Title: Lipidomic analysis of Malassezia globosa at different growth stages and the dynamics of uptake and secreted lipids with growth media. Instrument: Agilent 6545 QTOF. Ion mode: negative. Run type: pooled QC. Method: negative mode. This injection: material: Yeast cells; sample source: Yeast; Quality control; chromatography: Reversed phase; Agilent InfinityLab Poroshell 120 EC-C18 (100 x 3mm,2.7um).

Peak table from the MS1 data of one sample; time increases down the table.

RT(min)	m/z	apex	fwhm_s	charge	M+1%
26.11	180.973	1.1e3	6	-	-
26.13	725.646	1.4e3	10	1	45
26.13	493.339	1.1e3	2	-	-
26.14	315.077	1.0e3	13	-	-
26.18	217.053	1.5e3	7	-	-
26.18	1027.871	1.1e3	7	-	-
26.19	102.005	1.0e3	3	-	-
26.20	289.058	1.2e3	3	-	-
26.21	204.017	1.4e3	4	-	-
26.21	304.051	1.7e3	2	-	-
26.22	149.009	1.5e3	9	-	-
26.24	175.005	1.1e3	3	-	-
26.24	520.911	1.2e3	6	-	-
26.25	316.948	2.2e3	36	-	-
26.26	187.004	1.1e3	3	-	-
26.27	133.010	2.1e3	2	-	-
26.30	240.061	1.6e3	4	-	-
26.33	510.319	1.1e3	2	-	-
26.34	113.001	1.1e3	5	-	-
26.35	233.010	1.3e3	4	-	-
26.35	144.052	1.7e3	3	-	-
26.36	102.957	1.6e3	3	-	-
26.36	139.007	1.5e3	4	-	-
26.36	157.015	1.1e3	7	-	-
26.37	132.868	2.2e3	7	-	-
26.37	415.314	1.6e3	16	-	-
26.38	241.057	1.6e3	8	-	-
26.41	416.327	1.3e3	2	-	-
26.42	224.029	1.3e3	9	-	-
26.42	747.620	1.1e3	5	-	-
26.46	304.051	1.3e3	3	-	-
26.48	128.999	1.5e3	6	-	-
26.48	161.063	1.1e3	8	-	-
26.48	168.836	1.1e3	3	-	-
26.49	104.021	1.3e3	7	-	-
26.50	415.307	1.9e3	5	1	38
26.50	314.080	1.3e3	12	-	-
26.50	128.001	1.2e3	3	-	-
26.51	129.003	1.0e3	2	-	-
26.54	566.382	1.9e3	38	-	-
26.54	371.067	1.3e3	9	-	-
26.56	149.009	1.9e3	4	-	-
26.57	271.988	1.1e3	2	-	-
26.57	136.862	1.1e3	4	-	-
26.58	178.997	1.1e3	3	-	-
26.60	429.269	1.8e3	2	-	-
26.60	119.052	1.1e3	2	-	-
26.61	128.998	1.5e3	5	-	-
26.62	169.834	1.7e3	2	-	-
26.63	452.922	1.4e3	7	-	-
26.63	276.059	1.1e3	4	-	-
26.64	762.603	1.1e3	13	-	-
26.65	415.314	1.7e3	8	-	-
26.66	454.292	1.2e3	11	-	-
26.67	415.319	1.6e3	2	-	-
26.71	264.056	1.0e3	8	-	-
26.71	114.005	1.1e3	22	-	-
26.72	134.865	1.8e3	6	-	-
26.72	168.836	1.2e3	8	-	-
26.74	761.600	1.5e3	15	-	-
26.75	461.330	1.0e3	10	-	-
26.75	129.976	1.1e3	7	-	-
26.76	384.935	1.6e3	4	-	-
26.77	241.057	1.2e3	4	-	-
26.78	488.368	1.3e3	4	-	-
26.78	170.833	1.0e3	3	-	-
26.78	305.048	1.3e3	3	-	-
26.80	293.179	2.9e3	35	1	26
26.80	730.621	1.6e3	23	-	-
26.82	461.327	1.8e3	5	1	44
26.82	458.318	3.1e3	5	-	-
26.82	501.362	2.5e3	6	-	-
26.82	443.351	2.1e3	20	-	-
26.83	471.334	1.4e3	5	-	-
26.83	399.313	1.3e3	4	-	-
26.83	172.830	1.0e3	4	-	-
26.83	500.364	1.6e3	4	-	-
26.84	128.998	1.3e3	12	-	-
26.84	657.394	1.0e3	6	-	-
26.85	471.382	2.2e3	16	-	-
26.85	472.316	2.0e3	16	-	-
26.85	413.310	1.3e3	10	-	-
26.86	233.009	1.8e3	2	-	-
26.86	186.007	1.2e3	5	-	-
26.88	158.976	1.3e3	3	-	-
26.88	116.921	1.3e3	11	-	-
26.88	102.005	1.2e3	6	-	-
26.88	460.334	1.2e3	2	-	-
26.89	447.314	2.3e3	16	-	-
26.89	113.003	1.9e3	2	-	-
26.89	416.310	1.1e3	7	-	-
26.89	754.628	1.0e3	12	-	-
26.90	474.315	1.6e3	27	-	-
26.90	381.233	1.1e3	5	-	-
26.90	337.206	1.9e3	20	-	-
26.90	414.311	1.0e3	9	-	-
26.91	415.313	2.6e3	15	-	-
26.91	444.322	1.3e3	2	-	-
26.91	500.310	1.1e3	14	-	-
26.92	559.314	1.3e3	4	-	-
26.93	573.309	1.2e3	5	-	-
26.93	156.014	1.2e3	2	-	-
26.93	339.201	2.6e3	21	-	-
26.94	755.625	3.1e3	12	1	60
26.95	116.928	2.6e3	26	-	-
26.95	533.316	1.4e3	11	-	-
26.95	180.973	1.3e3	22	-	-
26.96	543.317	1.1e3	8	-	-
26.97	136.892	1.0e3	8	-	-
26.97	311.170	2.6e3	21	1	26
26.97	134.894	2.1e3	11	-	-
26.97	769.622	1.6e3	12	-	-
26.98	825.630	1.8e3	12	-	-
26.98	557.370	1.5e3	17	-	-
26.98	558.334	1.0e3	2	-	-
26.99	143.901	2.4e3	27	-	-
26.99	501.307	1.3e3	12	-	-
26.99	430.306	1.1e3	11	-	-
27.00	265.149	1.1e3	10	-	-
27.01	488.367	1.1e3	2	-	-
27.01	139.007	1.7e3	14	-	-
27.01	418.326	1.3e3	8	-	-
27.01	824.632	1.1e3	12	-	-
27.02	415.323	1.8e3	6	-	-
27.02	826.631	1.4e3	7	1	62
27.02	118.996	1.2e3	9	-	-
27.03	488.358	1.1e3	3	-	-
27.03	103.002	2.8e3	31	-	-
27.04	416.325	1.7e3	15	-	-
27.04	463.322	1.3e3	9	-	-
27.04	532.320	2.0e3	20	-	-
27.04	559.328	1.2e3	20	-	-
27.04	335.013	1.1e3	21	-	-
27.06	112.007	1.1e3	2	-	-
27.07	471.333	1.3e3	4	-	-
27.07	503.322	1.2e3	16	-	-
27.08	428.307	1.4e3	6	-	-
27.09	247.061	1.5e3	6	-	-
27.10	530.321	2.5e3	18	-	-
27.10	429.304	2.5e3	18	-	-
27.10	191.016	1.4e3	8	-	-
27.10	502.323	1.3e3	19	-	-
27.11	133.924	1.1e3	2	-	-
27.11	129.003	1.2e3	2	-	-
27.11	415.322	1.1e3	8	-	-
27.12	516.324	3.0e3	19	-	-
27.12	513.329	1.8e3	11	-	-
27.12	556.373	1.1e3	19	-	-
27.12	558.330	1.0e3	7	-	-
27.14	218.928	2.0e3	7	-	-
27.14	504.321	1.7e3	7	-	-
27.14	142.925	1.4e3	11	-	-
27.16	533.314	1.6e3	3	-	-
27.16	517.321	2.0e3	19	-	-
27.16	105.017	1.3e3	24	-	-
27.17	186.956	1.3e3	3	-	-
27.18	104.001	3.1e3	20	-	-
27.18	475.308	1.5e3	10	-	-
27.18	529.322	1.2e3	14	-	-
27.18	177.001	1.4e3	4	-	-
27.19	505.318	1.9e3	12	-	-
27.19	190.020	1.2e3	3	-	-
27.20	146.012	1.6e3	8	-	-
27.21	532.332	1.2e3	3	-	-
27.21	118.899	1.1e3	7	-	-
27.22	186.007	1.6e3	4	-	-
27.22	182.988	1.1e3	3	-	-
27.23	247.024	1.4e3	4	-	-
27.24	157.015	2.6e3	5	-	-
27.26	195.007	1.4e3	4	-	-
27.28	233.009	2.0e3	10	-	-
27.28	176.004	1.0e3	8	-	-
27.29	192.015	1.3e3	6	-	-
27.30	114.936	1.9e3	8	-	-
27.30	223.023	1.3e3	6	-	-
27.31	246.027	1.1e3	1	-	-
27.32	187.003	2.2e3	7	-	-
27.32	113.003	1.6e3	3	-	-
27.32	116.026	1.0e3	3	-	-
27.33	206.014	1.9e3	17	-	-
27.35	174.007	2.2e3	15	-	-
27.35	193.012	1.5e3	16	-	-
27.35	128.998	1.2e3	6	-	-
27.36	201.023	1.2e3	15	-	-
27.36	129.021	1.5e3	5	-	-
27.37	207.010	2.1e3	7	-	-
27.37	175.022	1.7e3	17	-	-
27.37	202.019	3.2e3	22	-	-
27.37	156.014	1.1e3	13	-	-
27.38	232.013	1.7e3	10	-	-
27.38	223.020	1.3e3	5	-	-
27.39	147.009	2.1e3	18	-	-
27.41	175.003	2.7e3	20	-	-
27.41	247.024	1.2e3	8	-	-
27.41	246.026	1.1e3	8	-	-
27.43	160.008	2.2e3	14	-	-
27.43	194.010	1.0e3	6	-	-
27.44	116.931	1.1e3	6	-	-
27.44	248.024	1.9e3	3	-	-
27.45	148.008	2.6e3	19	-	-
